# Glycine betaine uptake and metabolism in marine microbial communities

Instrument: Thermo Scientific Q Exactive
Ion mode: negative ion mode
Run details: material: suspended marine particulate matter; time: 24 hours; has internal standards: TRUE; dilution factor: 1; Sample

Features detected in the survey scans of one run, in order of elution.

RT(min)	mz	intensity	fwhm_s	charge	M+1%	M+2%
3.14	112.9981	1.4e5	26	-	-	-
3.14	239.1400	1.1e5	11	-	-	-
3.14	185.0816	1.0e5	8	-	-	-
3.15	72.9919	1.3e5	7	-	-	-
3.18	140.0094	1.3e5	8	-	-	-
3.18	157.0114	8.1e4	8	-	-	-
3.20	135.0666	8.2e4	14	-	-	-
3.21	376.9672	1.1e5	9	-	-	-
3.23	228.0138	1.7e5	10	-	-	-
3.25	60.9796	2.8e5	22	-	-	-
3.25	378.9651	1.4e5	8	-	-	-
3.25	112.9845	1.3e5	24	-	-	-
3.25	87.0076	1.2e5	18	-	-	-
3.26	61.0168	3.0e5	8	-	-	-
3.28	61.0271	2.7e5	10	-	-	-
3.29	60.8696	6.1e5	6	-	-	-
3.29	146.9651	1.9e5	41	-	-	-
3.31	92.0242	4.1e5	7	-	-	-
3.31	65.0134	4.0e5	11	-	-	-
3.31	157.0511	2.4e5	14	-	-	-
3.31	99.0188	2.0e5	22	-	-	-
3.31	133.0510	1.9e5	11	-	-	-
3.31	124.0506	1.9e5	20	-	-	-
3.31	138.0663	1.7e5	17	-	-	-
3.31	186.0778	1.3e5	9	-	-	-
3.31	72.0079	1.3e5	12	-	-	-
3.31	143.9147	9.4e4	11	-	-	-
3.32	78.9176	9.0e4	10	-	-	-
3.32	311.1690	8.5e4	8	-	-	-
3.34	228.0093	2.0e5	32	-	-	-
3.36	130.0400	4.4e5	8	-	-	-
3.36	120.0557	4.2e5	8	-	-	-
3.36	105.0447	3.8e5	8	-	-	-
3.36	134.8937	1.2e5	7	-	-	-
3.36	290.9026	1.2e5	7	-	-	-
3.36	107.0240	1.1e5	10	-	-	-
3.36	175.0619	9.6e4	9	-	-	-
3.39	184.9373	1.3e5	30	-	-	-
3.40	133.9907	2.3e5	22	-	-	-
3.43	125.0346	2.2e5	14	-	-	-
3.43	146.0238	1.0e5	23	-	-	-
3.45	82.0287	2.2e5	8	-	-	-
3.50	194.9054	1.9e5	14	-	-	-
3.50	336.3275	1.1e5	10	-	-	-
3.51	61.0270	3.2e5	36	-	-	-
3.53	138.0187	1.5e5	13	-	-	-
3.54	61.0059	2.1e5	15	-	-	-
3.54	213.0736	1.7e5	15	-	-	-
3.54	100.0392	1.0e5	6	-	-	-
3.58	61.0359	3.7e5	28	-	-	-
3.58	112.9845	1.2e5	21	-	-	-
3.59	61.0034	3.6e5	29	-	-	-
3.59	123.0553	2.8e5	8	-	-	-
3.62	114.0186	1.2e5	8	-	-	-
3.64	117.0183	1.1e5	17	-	-	-
3.65	290.9028	8.6e4	7	-	-	-
3.67	61.0170	3.1e5	17	-	-	-
3.69	121.0509	5.7e5	17	-	-	-
3.69	82.0399	4.9e5	10	-	-	-
3.69	92.0242	4.7e5	7	-	-	-
3.69	136.0506	4.6e5	5	-	-	-
3.69	148.0507	4.4e5	8	-	-	-
3.69	163.0617	4.3e5	12	-	-	-
3.69	133.0509	3.8e5	8	-	-	-
3.69	159.0668	3.8e5	8	-	-	-
3.69	150.0664	3.4e5	8	-	-	-
3.69	186.0780	3.2e5	8	-	-	-
3.69	124.0506	2.9e5	7	-	-	-
3.69	96.0556	2.8e5	7	-	-	-
3.69	138.0663	2.6e5	10	-	-	-
3.69	249.9703	2.5e5	238	-	-	-
3.69	88.0028	1.3e5	8	-	-	-
3.69	87.0076	1.1e5	9	-	-	-
3.70	334.8966	2.5e5	78	-	-	-
3.70	214.0801	1.7e5	8	-	-	-
3.70	112.9981	1.3e5	27	-	-	-
3.72	146.9650	1.6e5	31	-	-	-
3.72	184.9373	8.4e4	8	-	-	-
3.73	131.0354	5.8e5	8	-	-	-
3.73	130.0400	5.8e5	4	-	-	-
3.73	105.0447	5.2e5	9	-	-	-
3.73	171.0668	4.9e5	11	-	-	-
3.73	118.0400	4.1e5	7	-	-	-
3.73	147.0667	3.5e5	6	-	-	-
3.73	107.0240	2.1e5	7	-	-	-
3.73	110.0348	1.9e5	12	-	-	-
3.73	162.0665	1.8e5	8	-	-	-
3.75	228.0043	2.2e5	41	-	-	-
3.75	154.0866	1.0e5	12	-	-	-
3.80	114.9351	6.2e5	38	-	-	-
3.80	60.9566	3.8e5	23	-	-	-
3.80	76.9688	9.0e4	4	-	-	-
3.80	145.9826	8.6e4	9	-	-	-
3.83	68.0130	3.9e5	10	-	-	-
3.83	157.0110	7.6e4	7	-	-	-
3.84	239.1401	1.5e5	10	-	-	-
3.84	168.9987	1.4e5	12	-	-	-
3.84	221.0817	9.5e4	8	-	-	-
3.86	110.9747	4.0e5	15	-	-	-
3.86	60.9793	3.1e5	12	-	-	-
3.86	99.9247	1.5e5	20	-	-	-
3.87	61.9983	1.9e5	8	-	-	-
3.87	92.0494	1.4e5	11	-	-	-
3.87	194.9053	1.4e5	9	-	-	-
3.89	146.0238	1.0e5	21	-	-	-
3.92	61.0099	1.4e5	7	-	-	-
3.92	325.1847	7.6e4	8	-	-	-
3.94	116.9334	3.8e5	79	-	-	-
3.95	82.9529	3.4e5	12	-	-	-
3.95	90.9702	1.6e5	28	-	-	-
3.97	336.3276	1.5e5	19	-	-	-
3.98	227.2014	1.5e5	35	-	-	-
4.00	111.0553	1.9e5	16	-	-	-
4.00	130.0401	1.7e5	5	-	-	-
4.02	84.9500	1.6e5	10	-	-	-
4.02	105.9348	1.3e5	44	-	-	-
4.03	205.1594	3.2e5	42	-	-	-
4.03	61.0270	2.9e5	11	-	-	-
4.03	194.9054	1.2e5	24	-	-	-
4.06	93.0446	1.3e5	23	-	-	-
4.06	138.0663	1.2e5	7	-	-	-
4.06	99.0188	1.1e5	12	-	-	-
4.06	112.9981	1.1e5	6	-	-	-
4.08	85.0283	2.7e5	46	-	-	-
4.08	115.0390	1.3e5	24	-	-	-
4.08	129.0599	1.3e5	8	-	-	-
4.09	186.0065	2.6e5	22	-	-	-
4.09	221.0817	1.2e5	10	-	-	-
4.11	87.0439	4.1e5	52	-	-	-
4.11	177.0773	1.2e5	6	-	-	-
4.13	103.9978	1.3e5	49	-	-	-
4.13	129.0547	1.1e5	5	-	-	-
4.14	61.0166	3.3e5	5	-	-	-
4.17	137.0347	2.7e5	16	-	-	-
4.17	100.0393	8.2e4	8	-	-	-
4.20	400.8683	1.7e5	30	-	-	-
4.22	120.0557	4.8e5	6	-	-	-
4.22	130.0400	4.6e5	10	-	-	-
4.22	157.0512	3.3e5	6	-	-	-
4.22	92.0494	7.1e4	9	-	-	-
4.24	357.0620	1.9e5	52	-	-	-
4.25	87.0076	1.0e5	8	-	-	-
4.28	61.0051	3.1e5	8	-	-	-
4.28	76.9688	1.7e5	31	-	-	-
4.30	61.0269	3.0e5	24	-	-	-
4.30	80.9156	1.1e5	8	-	-	-
4.31	154.0865	9.6e4	10	-	-	-
4.33	114.9351	4.9e5	7	-	-	-
4.35	118.0400	5.9e5	5	-	-	-
4.35	82.0286	5.8e5	5	-	-	-
4.35	133.0510	5.6e5	8	-	-	-
4.35	163.0617	5.5e5	7	-	-	-
4.35	130.0401	5.5e5	5	-	-	-
4.35	157.0512	5.4e5	4	-	-	-
4.35	134.0351	5.0e5	10	-	-	-
4.35	159.0668	4.4e5	8	-	-	-
4.35	65.0134	4.4e5	8	-	-	-
4.35	150.0665	4.2e5	5	-	-	-
4.35	68.0130	4.2e5	8	-	-	-
4.35	186.0780	4.1e5	9	-	-	-
4.35	123.0553	4.0e5	12	-	-	-
4.35	81.0446	3.2e5	8	-	-	-
4.35	110.0348	3.2e5	8	-	-	-
4.35	111.0553	2.7e5	12	-	-	-
4.35	213.0887	2.1e5	8	-	-	-
4.35	138.0663	2.1e5	17	-	-	-
4.35	95.0239	1.9e5	8	-	-	-
4.36	227.2014	1.3e5	8	-	-	-
4.38	114.9351	5.8e5	15	-	-	-
4.44	239.1401	1.5e5	9	-	-	-
4.46	61.0270	3.0e5	15	-	-	-
4.46	178.9023	7.9e4	7	-	-	-
4.47	112.9845	1.4e5	31	-	-	-
4.47	97.0395	9.4e4	6	-	-	-
4.47	145.0860	8.4e4	6	-	-	-
4.50	87.0076	1.6e5	13	-	-	-
4.50	103.0390	1.3e5	19	-	-	-
4.52	61.0042	2.7e5	19	-	-	-
4.53	96.0556	1.7e5	8	-	-	-
4.53	186.1131	1.2e5	17	-	-	-
4.58	138.0187	1.3e5	43	-	-	-
4.60	115.0390	2.5e5	44	-	-	-
4.61	313.9101	1.2e5	5	-	-	-
4.61	560.8760	1.0e5	6	-	-	-
4.64	207.9449	1.5e5	24	-	-	-
4.66	60.9741	1.3e5	27	-	-	-
4.69	63.9913	1.9e5	12	-	-	-
4.69	292.9231	1.5e5	12	-	-	-
4.69	146.0238	1.0e5	29	-	-	-
4.69	92.0494	8.9e4	15	-	-	-
4.71	61.0047	2.6e5	45	-	-	-
4.72	86.0236	3.3e5	8	-	-	-
4.72	134.0350	3.0e5	8	-	-	-
4.74	209.9487	5.9e5	8	-	-	-
4.74	82.0399	5.6e5	7	-	-	-
4.74	92.0243	3.7e5	8	-	-	-
4.74	120.0557	3.3e5	13	-	-	-
4.74	136.0506	3.1e5	5	-	-	-
4.74	105.0447	3.0e5	5	-	-	-
4.74	157.0512	2.2e5	5	-	-	-
